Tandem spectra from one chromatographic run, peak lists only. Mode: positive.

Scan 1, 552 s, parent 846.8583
183.0709		0.069
221.2303		0.069
227.1802		0.075
281.0639		0.069
301.2253		0.072
313.3107		0.086
400.2326		0.074
443.2527		0.074
497.3039		0.142
498.3105		0.171
521.3129		0.080
777.5468		1.000
778.5508		0.762
779.5609		0.188
798.4633		0.078
799.5319		0.094
800.5020		0.070
802.8889		0.072

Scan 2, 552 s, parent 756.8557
137.1367		0.075
239.2361		0.108
245.2260		0.087
257.0059		0.068
260.8835		0.063
263.2343		0.091
313.2733		1.000
314.2751		0.472
315.2754		0.072
319.2647		0.063
337.2719		0.666
338.2747		0.121
383.1890		0.063
409.2978		0.060
421.3109		0.061
575.5016		0.512
576.5053		0.194
737.5592		0.187

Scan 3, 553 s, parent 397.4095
147.0312		0.344
156.0270		0.203
161.1295		0.182
179.0840		0.186
209.0780		0.154
237.0721		0.158
239.2381		0.210
261.2598		0.154
271.2107		0.154
295.1935		0.295
313.1997		0.225
319.1925		1.000
320.1933		0.330
321.2020		0.165
333.1671		0.179
337.2020		0.846
337.3205		0.158
395.3285		0.530

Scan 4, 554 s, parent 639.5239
476.2191		0.677
504.4824		0.542
507.2718		0.656
508.2688		0.656
523.2279		0.656
535.2701		0.573
536.2733		0.781
537.2482		0.739
537.2659		0.698
540.6392		0.552
552.2772		0.916
553.2715		0.792
561.2477		0.760
579.2560		1.000
580.2662		0.635
621.2789		0.594
625.4390		0.781
637.4322		0.739

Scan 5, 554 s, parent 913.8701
107.0525		0.085
135.0781		0.090
209.1902		0.062
281.2308		0.073
309.0809		0.062
313.2705		0.144
497.3100		0.147
521.3087		0.130
575.6337		0.073
592.4982		0.065
630.6750		0.069
777.3011		0.075
777.5450		1.000
778.5490		0.446
779.5530		0.183
910.3318		0.147
910.6495		0.073
911.3208		0.083

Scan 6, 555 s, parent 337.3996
85.9846		0.303
107.0865		0.349
133.1010		0.355
163.1459		0.349
194.0901		0.335
236.9004		0.355
245.2244		0.454
259.2790		0.303
263.2385		0.697
270.1662		0.368
296.1768		0.296
297.9739		0.296
301.2874		0.309
319.2625		0.632
321.2106		0.316
335.1325		0.329
335.2531		0.381
335.2942		1.000

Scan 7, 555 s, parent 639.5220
421.2306		0.371
422.2450		0.537
448.2661		0.537
452.2175		0.360
492.2147		0.554
502.2371		0.537
503.2486		0.777
504.2437		0.417
507.2685		0.503
508.2678		0.577
535.2686		0.846
537.2526		0.560
552.2688		1.000
562.2623		0.400
579.2603		0.846
580.2719		0.440
621.2695		0.360
636.4446		0.360

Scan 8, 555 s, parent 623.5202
422.2428		0.435
459.2185		0.439
475.2900		0.260
476.2198		0.238
477.2289		0.286
499.2120		0.301
503.2333		0.450
504.2392		0.223
517.2516		0.242
535.2637		0.372
545.2532		1.000
546.2559		0.595
547.2653		0.257
564.2690		0.565
565.2787		0.231
573.2446		0.524
592.2612		0.268
605.2722		0.647

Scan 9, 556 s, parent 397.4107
175.1436		0.229
195.1144		0.221
206.0364		0.202
289.0629		0.190
295.1899		0.308
296.2180		0.182
313.2367		0.198
313.2727		0.190
318.2433		0.233
319.1915		0.770
319.3340		0.241
320.2038		0.312
321.2000		0.182
331.2100		0.284
337.2054		1.000
338.2060		0.466
357.1672		0.237
395.2325		0.205

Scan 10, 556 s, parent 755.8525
139.1103		0.074
175.1462		0.058
239.2357		0.057
275.2359		0.076
312.2444		0.060
313.2733		1.000
314.2764		0.214
337.2723		0.621
338.2746		0.124
340.2817		0.063
407.2799		0.100
425.2862		0.081
575.5040		0.379
576.4976		0.179
737.5556		0.161
738.5658		0.085
752.5314		0.110
753.5350		0.071

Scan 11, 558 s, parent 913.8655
226.9520		0.091
241.1547		0.089
255.1904		0.110
309.2378		0.089
337.2737		0.108
391.2190		0.082
457.1122		0.080
473.1791		0.097
497.3019		0.158
521.3099		0.117
565.1160		0.082
577.3669		0.091
628.8563		0.086
693.4213		0.089
777.5486		1.000
778.5512		0.599
779.5571		0.238
910.6464		0.093

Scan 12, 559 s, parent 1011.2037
95.0844		0.041
149.1328		0.027
226.9499		0.024
239.2345		0.027
256.2593		0.022
263.2341		0.069
264.2439		0.022
313.2727		1.000
314.2756		0.184
319.2590		0.036
337.2725		0.574
338.2755		0.096
339.2779		0.038
575.5016		0.357
576.5042		0.188
577.5039		0.058
593.5096		0.108
594.5151		0.078

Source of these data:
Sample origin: Cyanobacteria
Acquired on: maXis
Preparation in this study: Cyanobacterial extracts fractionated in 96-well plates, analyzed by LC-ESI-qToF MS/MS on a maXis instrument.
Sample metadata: method: LC-ESI-qToF MS/MS, maXis
Data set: Cyanobacteria
